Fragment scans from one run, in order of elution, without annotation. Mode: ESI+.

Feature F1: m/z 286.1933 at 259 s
(158.0623,20.8)
(159.0708,100.0)
(162.0575,37.6)
(172.0767,36.2)
(175.0673,45.7)
(184.0784,42.6)
(186.0840,14.6)
(188.0738,10.8)
(198.0934,58.4)
(284.2010,12.7)

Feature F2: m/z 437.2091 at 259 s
(135.0852,48.7)
(199.0279,100.0)
(268.1777,51.3)
(279.1443,64.1)
(352.1501,76.9)
(357.1441,97.4)
(371.1570,59.0)
(417.9745,84.6)
(424.1617,61.5)

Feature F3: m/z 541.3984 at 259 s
(185.0812,2.5)
(260.1586,2.7)
(270.1864,100.0)
(271.1934,24.7)
(272.2040,79.8)
(273.2045,14.2)
(347.0963,2.9)
(370.1874,2.2)

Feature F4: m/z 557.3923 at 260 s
(270.1866,100.0)
(271.1925,21.5)
(272.2022,99.1)
(273.2092,18.1)
(284.2048,21.5)
(286.1799,46.8)
(287.1893,23.9)
(288.1992,65.8)
(447.4749,8.3)
(487.1111,6.5)

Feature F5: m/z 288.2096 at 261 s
(158.0625,13.0)
(159.0715,100.0)
(160.0772,12.8)
(162.0570,36.8)
(172.0787,29.1)
(175.0661,47.4)
(184.0776,26.1)
(186.0903,32.1)
(198.0948,30.3)
(286.1848,72.1)

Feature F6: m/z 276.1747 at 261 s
(146.0633,3.0)
(147.0702,5.5)
(160.0732,3.1)
(175.0661,31.7)
(176.0704,5.4)
(188.0730,8.1)
(189.0764,2.3)
(202.0866,2.5)
(273.2086,5.2)
(274.1846,100.0)

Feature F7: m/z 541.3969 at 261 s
(160.0755,3.8)
(172.0754,3.0)
(269.0760,2.3)
(270.1887,100.0)
(271.1892,13.4)
(272.2043,62.6)
(273.2042,13.7)
(275.1857,3.5)
(284.2046,2.2)
(286.1754,4.8)

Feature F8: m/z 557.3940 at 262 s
(159.0689,5.4)
(198.0920,5.5)
(270.1901,82.9)
(271.1927,17.8)
(272.2025,100.0)
(273.2082,11.9)
(286.1829,80.6)
(287.1872,17.8)
(288.2004,74.5)
(289.2018,5.7)

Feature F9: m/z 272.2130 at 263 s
(159.0708,100.0)
(160.0752,16.7)
(168.0844,12.7)
(172.0781,51.6)
(173.0838,10.9)
(175.0658,17.3)
(184.0790,80.0)
(185.0843,37.3)
(186.0909,16.7)
(270.1878,95.6)

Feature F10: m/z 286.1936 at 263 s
(158.0624,18.0)
(159.0703,100.0)
(162.0567,34.9)
(172.0789,29.0)
(175.0656,41.0)
(183.0698,18.6)
(184.0781,55.4)
(185.0837,16.0)
(186.0871,20.2)
(198.0946,63.7)

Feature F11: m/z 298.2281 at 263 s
(159.0705,100.0)
(160.0730,8.7)
(172.0786,80.5)
(173.0848,20.4)
(184.0832,9.1)
(186.0956,14.5)
(187.0986,14.0)
(196.0765,6.1)
(212.1090,7.3)
(296.1993,13.4)

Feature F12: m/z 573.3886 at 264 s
(159.0716,6.0)
(172.0811,3.7)
(183.0747,3.7)
(198.0976,8.0)
(272.2042,4.1)
(286.1827,100.0)
(287.1870,43.2)
(288.1982,78.8)
(289.1996,13.1)
(426.3176,4.6)

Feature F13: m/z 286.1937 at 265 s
(159.0698,100.0)
(162.0560,28.2)
(172.0785,33.5)
(175.0657,42.4)
(183.0697,14.8)
(184.0789,44.7)
(185.0862,18.2)
(186.0830,17.7)
(198.0945,66.4)
(284.2043,24.2)

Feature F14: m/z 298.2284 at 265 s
(158.0566,16.4)
(159.0700,100.0)
(160.0760,16.3)
(172.0788,75.5)
(173.0842,14.8)
(186.0980,11.8)
(198.0928,9.5)
(199.0999,6.9)
(210.0972,10.0)
(296.2071,17.8)

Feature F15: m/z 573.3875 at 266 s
(270.1811,9.4)
(284.2068,16.7)
(286.1805,79.5)
(287.1861,22.4)
(288.1970,100.0)
(289.2023,13.5)
(298.2290,16.5)
(299.2451,8.9)
(300.2328,10.8)
(345.9216,11.8)

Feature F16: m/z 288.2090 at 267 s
(146.0628,16.5)
(158.0603,16.2)
(159.0701,100.0)
(162.0564,27.8)
(172.0784,43.6)
(175.0652,98.2)
(176.0695,14.8)
(186.0862,25.5)
(188.0732,19.2)
(286.1843,55.3)

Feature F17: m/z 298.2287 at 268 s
(159.0704,88.4)
(160.0774,10.3)
(172.0791,100.0)
(173.0830,25.1)
(184.0783,24.9)
(186.0921,9.8)
(198.0967,9.4)
(199.1035,7.3)
(212.1053,9.0)
(296.2007,21.2)

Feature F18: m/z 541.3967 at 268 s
(270.1892,62.1)
(271.1929,12.9)
(272.2049,100.0)
(273.2075,11.7)

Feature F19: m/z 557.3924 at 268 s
(185.0900,3.3)
(186.1061,4.3)
(270.1899,53.7)
(271.1918,4.9)
(272.2063,100.0)
(273.2090,13.6)
(284.2024,8.3)
(286.1868,9.6)
(288.2012,44.1)
(289.2004,9.3)

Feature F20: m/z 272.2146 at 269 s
(158.0622,3.5)
(159.0716,100.0)
(160.0749,15.2)
(172.0790,45.1)
(173.0840,10.8)
(175.0650,3.9)
(184.0798,25.0)
(185.0844,13.1)
(186.0927,7.8)
(270.1892,23.9)

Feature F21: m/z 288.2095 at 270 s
(146.0642,12.0)
(159.0712,100.0)
(160.0724,11.0)
(162.0592,37.3)
(172.0788,21.8)
(175.0656,89.4)
(176.0703,13.3)
(186.0811,17.3)
(188.0741,20.7)
(286.1852,32.4)

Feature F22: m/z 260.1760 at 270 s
(130.0653,6.5)
(146.0602,12.9)
(147.0713,8.2)
(175.0676,100.0)
(176.0667,19.8)
(186.0545,20.2)
(187.0596,7.2)
(188.0734,18.7)
(189.0772,10.3)
(258.1526,11.2)

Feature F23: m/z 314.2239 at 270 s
(158.0639,19.0)
(159.0703,99.7)
(160.0784,19.0)
(162.0567,34.7)
(172.0786,100.0)
(175.0622,60.3)
(184.0770,45.0)
(188.0766,24.7)
(202.0900,37.3)
(312.2017,20.7)

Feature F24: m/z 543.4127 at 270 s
(146.0340,4.0)
(214.9370,7.0)
(270.1896,31.3)
(271.1929,5.9)
(272.2042,100.0)
(273.2016,13.9)
(274.2141,4.6)
(288.2136,5.3)
(338.1528,4.1)
(498.1900,4.3)

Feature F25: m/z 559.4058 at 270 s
(197.1262,8.6)
(256.1236,8.0)
(270.1906,38.2)
(271.1956,26.0)
(272.2048,100.0)
(273.2078,26.7)
(286.1858,8.0)
(288.1986,68.1)
(289.2011,30.2)
(299.2619,8.2)

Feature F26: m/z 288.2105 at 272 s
(158.0628,9.1)
(159.0710,100.0)
(160.0737,12.0)
(162.0578,22.9)
(172.0782,29.3)
(175.0657,47.4)
(176.0692,7.2)
(186.0918,28.8)
(188.0736,8.7)
(286.1860,16.1)

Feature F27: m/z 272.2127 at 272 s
(159.0698,100.0)
(160.0735,11.7)
(168.0810,8.2)
(172.0764,56.1)
(173.0836,8.6)
(175.0673,7.6)
(184.0795,55.7)
(185.0854,27.3)
(186.0806,7.1)
(270.1893,53.4)

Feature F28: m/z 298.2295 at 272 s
(146.0656,5.8)
(158.0634,7.4)
(159.0698,88.5)
(160.0730,16.4)
(172.0772,100.0)
(173.0828,32.6)
(184.0799,11.3)
(186.0946,6.4)
(198.0946,6.7)
(296.2035,21.0)

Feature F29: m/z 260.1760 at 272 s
(130.0652,9.0)
(146.0607,9.9)
(147.0663,23.8)
(175.0646,100.0)
(176.0707,11.6)
(177.0785,9.5)
(186.0782,17.0)
(188.0746,30.0)
(189.0832,10.7)
(258.1643,12.1)

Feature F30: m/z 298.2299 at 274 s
(158.0618,5.3)
(159.0710,100.0)
(160.0767,17.6)
(172.0788,78.9)
(173.0838,21.3)
(184.0772,11.9)
(186.0954,6.2)
(198.0950,8.6)
(210.0957,7.0)
(296.2020,18.0)

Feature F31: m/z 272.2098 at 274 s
(159.0723,97.2)
(160.0788,11.9)
(172.0779,75.2)
(173.0835,16.7)
(175.0649,21.0)
(184.0791,36.5)
(185.0874,36.5)
(186.0643,37.5)
(188.0708,15.2)
(270.1917,100.0)

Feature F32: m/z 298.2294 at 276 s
(158.0611,5.3)
(159.0705,100.0)
(160.0772,12.3)
(172.0784,81.5)
(173.0833,24.3)
(184.0776,7.1)
(185.0797,6.0)
(186.0909,5.7)
(198.0934,6.5)
(296.2072,18.0)

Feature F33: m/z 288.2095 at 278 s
(146.0628,10.1)
(147.0710,12.0)
(159.0699,16.6)
(175.0661,100.0)
(176.0699,13.2)
(186.0580,29.8)
(187.0603,5.5)
(188.0733,21.9)
(189.0788,5.2)
(286.1857,35.2)

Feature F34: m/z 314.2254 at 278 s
(158.0655,25.6)
(159.0697,100.0)
(160.0746,32.6)
(162.0580,17.6)
(172.0781,57.1)
(175.0653,33.0)
(176.0753,17.4)
(184.0786,38.1)
(188.0745,29.3)
(296.2017,22.6)

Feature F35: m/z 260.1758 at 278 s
(146.0613,11.8)
(159.0692,9.8)
(175.0655,100.0)
(176.0709,21.9)
(182.9973,8.0)
(186.0650,20.1)
(188.0749,17.5)
(189.0834,14.4)
(198.0940,14.8)
(258.1517,20.5)

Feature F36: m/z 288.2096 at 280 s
(146.0618,7.4)
(147.0711,10.8)
(159.0701,7.1)
(175.0659,100.0)
(176.0693,13.3)
(186.0588,29.3)
(188.0730,23.7)
(189.0776,6.2)
(202.0878,7.8)
(286.1867,50.4)

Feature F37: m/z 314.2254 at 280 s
(159.0714,100.0)
(162.0582,24.9)
(172.0781,64.8)
(173.0839,22.9)
(174.0580,22.2)
(175.0655,57.7)
(184.0786,83.8)
(185.0829,21.8)
(210.0934,16.3)
(216.1055,21.9)

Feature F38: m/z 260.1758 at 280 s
(146.0648,8.0)
(147.0735,19.0)
(159.0692,12.3)
(162.0659,9.6)
(172.0821,8.8)
(175.0650,100.0)
(184.0768,9.4)
(186.0592,12.3)
(188.0749,22.7)
(258.1488,40.4)

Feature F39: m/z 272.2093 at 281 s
(146.0571,41.9)
(159.0703,91.9)
(162.0578,28.5)
(172.0757,84.3)
(174.0548,23.8)
(175.0643,64.0)
(184.0752,94.2)
(185.0756,57.5)
(186.0810,29.1)
(270.1882,100.0)

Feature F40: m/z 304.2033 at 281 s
(159.0751,18.5)
(172.0757,15.4)
(173.0864,12.0)
(175.0674,44.4)
(188.0706,15.4)
(202.0885,13.6)
(215.1170,12.0)
(216.0974,15.4)
(230.1211,13.3)
(302.2131,100.0)

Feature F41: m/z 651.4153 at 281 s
(85.0314,6.1)
(111.1170,7.4)
(135.1224,12.8)
(153.1300,71.0)
(154.1304,9.8)
(171.1398,100.0)
(172.1301,7.8)
(189.1493,9.1)
(239.0892,22.8)
(293.1249,11.6)

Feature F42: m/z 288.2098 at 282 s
(146.0632,9.2)
(147.0707,12.6)
(174.0577,2.9)
(175.0666,100.0)
(176.0701,11.5)
(186.0581,12.5)
(188.0737,21.5)
(189.0791,5.8)
(202.0875,4.2)
(286.1858,15.2)

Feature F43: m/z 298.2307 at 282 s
(158.0641,5.5)
(159.0715,100.0)
(160.0749,11.7)
(172.0789,95.1)
(173.0837,27.0)
(184.0784,6.7)
(186.0938,9.6)
(198.0961,6.2)
(199.0985,4.0)
(296.2034,8.4)

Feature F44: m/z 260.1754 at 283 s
(133.0484,18.2)
(146.0682,28.9)
(147.0696,51.9)
(159.0694,16.6)
(175.0652,100.0)
(186.0569,49.7)
(188.0742,28.3)
(192.0580,17.1)
(200.0754,18.2)
(202.0978,19.3)

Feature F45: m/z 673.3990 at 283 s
(169.0539,12.8)
(315.1094,82.6)
(316.1107,21.6)
(379.2427,19.2)
(381.2620,100.0)
(382.2695,41.5)
(503.2483,46.1)
(527.3180,70.9)
(528.3295,18.4)
(637.8500,17.7)

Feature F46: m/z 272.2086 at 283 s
(146.0609,16.4)
(147.0683,18.8)
(159.0714,59.9)
(172.0760,23.2)
(175.0733,26.1)
(184.0815,31.4)
(185.0935,31.4)
(186.0937,18.4)
(188.0757,22.2)
(270.1876,100.0)

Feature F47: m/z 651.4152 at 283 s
(111.0463,8.6)
(135.1165,21.8)
(153.0586,7.9)
(153.1293,100.0)
(154.1328,25.6)
(171.0667,7.8)
(171.1398,55.7)
(172.1443,8.9)
(239.0946,10.6)
(257.1082,9.2)

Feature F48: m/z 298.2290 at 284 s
(159.0698,100.0)
(160.0733,15.4)
(172.0782,97.3)
(173.0828,25.8)
(175.0653,8.8)
(184.0755,20.7)
(198.0924,12.9)
(210.0917,13.6)
(212.1065,9.7)
(296.2041,41.3)

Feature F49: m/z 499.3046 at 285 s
(169.0488,16.2)
(183.1036,64.0)
(184.1095,13.0)
(201.0118,14.2)
(211.1348,26.7)
(329.1560,72.5)
(353.2359,100.0)
(354.2399,22.3)
(357.2011,32.4)
(418.2883,16.6)

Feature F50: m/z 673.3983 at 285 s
(85.0345,10.3)
(211.1340,31.7)
(288.1955,16.5)
(315.1079,100.0)
(333.1131,26.1)
(357.1944,12.8)
(381.2677,83.5)
(382.2716,18.4)
(503.2491,28.9)
(527.3265,29.8)

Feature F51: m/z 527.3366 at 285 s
(69.0706,14.8)
(211.1296,79.2)
(212.1321,13.4)
(242.1594,14.8)
(258.1581,16.7)
(268.1469,14.8)
(355.2079,14.4)
(357.1942,100.0)
(381.2725,45.9)
(382.2681,21.3)

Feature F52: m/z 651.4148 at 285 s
(129.0586,7.9)
(135.1193,27.6)
(153.0577,11.7)
(153.1303,100.0)
(171.0623,7.2)
(171.1402,85.6)
(172.1470,10.3)
(189.1501,7.4)
(239.0936,9.7)
(293.1302,9.3)

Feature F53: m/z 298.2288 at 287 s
(159.0702,100.0)
(160.0749,11.2)
(172.0777,76.5)
(173.0848,31.8)
(184.0801,26.9)
(185.0838,20.2)
(186.0922,13.2)
(196.0792,10.6)
(210.0942,11.1)
(296.2009,30.8)

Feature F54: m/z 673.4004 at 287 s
(169.0535,14.1)
(211.1370,10.8)
(315.1091,100.0)
(316.1118,22.0)
(333.1145,8.3)
(381.2638,75.1)
(503.2464,48.2)
(504.2484,13.9)
(527.3141,30.7)
(528.3281,21.8)

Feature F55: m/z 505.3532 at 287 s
(97.0970,6.0)
(107.0930,9.6)
(111.1171,9.7)
(135.1166,14.9)
(153.1302,100.0)
(154.1486,5.5)
(161.1176,5.4)
(171.1394,33.0)
(172.1448,6.0)
(397.1029,5.4)

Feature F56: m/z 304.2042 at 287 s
(158.0602,10.4)
(159.0661,23.3)
(160.0755,12.7)
(162.0562,19.8)
(163.1224,9.4)
(175.0647,64.7)
(188.0794,9.9)
(202.0897,14.5)
(301.2333,30.4)
(302.2143,100.0)

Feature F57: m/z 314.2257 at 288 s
(146.0622,21.7)
(159.0700,100.0)
(162.0591,27.5)
(172.0776,78.6)
(174.0581,21.3)
(175.0650,71.9)
(176.0722,24.9)
(188.0729,35.2)
(198.0932,29.0)
(312.2344,38.0)

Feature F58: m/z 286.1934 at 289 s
(146.0645,17.1)
(147.0693,11.9)
(174.0571,15.0)
(175.0661,83.4)
(186.0582,100.0)
(187.0590,15.2)
(188.0714,28.8)
(200.0727,17.4)
(201.0820,6.2)
(202.0876,12.4)

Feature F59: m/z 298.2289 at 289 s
(159.0708,96.7)
(160.0778,12.0)
(168.0877,16.3)
(172.0771,100.0)
(173.0851,19.0)
(184.0779,83.0)
(185.0848,55.4)
(186.0909,23.2)
(210.0968,16.4)
(296.2090,19.3)

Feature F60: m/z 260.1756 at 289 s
(104.0500,7.1)
(120.0516,8.4)
(147.0642,20.7)
(173.0846,8.2)
(175.0655,100.0)
(176.0754,12.7)
(189.0773,15.3)
(202.0883,8.2)
(214.1245,7.6)
(258.1473,16.8)

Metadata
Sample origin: Pseudomonas aeruginosa
Instrument: microTOF LC
This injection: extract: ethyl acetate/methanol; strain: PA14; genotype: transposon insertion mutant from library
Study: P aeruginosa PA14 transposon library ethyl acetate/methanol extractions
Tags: proteomics
